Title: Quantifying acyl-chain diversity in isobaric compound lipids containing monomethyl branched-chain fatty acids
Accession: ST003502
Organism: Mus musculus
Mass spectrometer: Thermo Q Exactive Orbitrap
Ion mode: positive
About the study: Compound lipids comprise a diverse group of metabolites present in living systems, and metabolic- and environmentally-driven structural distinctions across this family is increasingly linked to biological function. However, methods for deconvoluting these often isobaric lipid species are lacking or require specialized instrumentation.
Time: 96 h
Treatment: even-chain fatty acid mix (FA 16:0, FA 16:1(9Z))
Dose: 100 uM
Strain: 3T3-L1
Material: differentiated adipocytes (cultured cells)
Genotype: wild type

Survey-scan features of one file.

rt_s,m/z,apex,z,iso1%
1228,579.498,3.6e5,1,46
1228,1570.176,3.2e5,1,83
1229,596.524,3.6e6,1,38
1229,561.487,1.0e6,1,41
1229,325.273,7.2e5,1,22
1229,822.754,6.6e5,-,-
1229,820.738,6.1e5,-,-
1230,540.534,1.4e6,1,51
1230,601.480,9.1e5,1,54
1230,775.544,7.6e5,-,-
1230,774.659,6.6e5,-,-
1230,1526.152,4.2e5,1,85
1230,767.537,3.8e5,-,-
1230,783.608,3.6e5,-,-
1231,794.604,3.6e6,1,47
1231,745.622,2.9e6,-,-
1231,778.572,2.4e6,1,49
1231,1520.201,5.4e5,1,88
1231,1500.137,4.7e5,1,88
1231,778.534,3.2e5,-,-
1232,824.616,1.0e6,1,54
1232,790.560,7.5e5,1,54
1232,572.488,4.4e5,-,-
1232,585.523,3.6e5,1,42
1232,598.504,3.9e6,1,40
1232,748.525,2.3e6,1,46
1232,768.587,2.1e6,1,47
1232,774.542,1.6e6,-,-
1232,281.294,1.2e6,1,14
1232,808.643,5.5e5,-,-
1232,1478.093,3.7e5,1,97
1232,486.297,3.3e5,1,44
1233,282.278,3.6e6,1,20
1233,596.609,3.5e6,1,43
1233,797.653,2.2e6,1,45
1233,581.572,1.4e6,-,-
1233,575.491,5.5e5,1,47
1233,1074.063,4.9e5,1,81
1233,743.573,4.5e5,-,-
1234,798.541,5.2e5,1,64
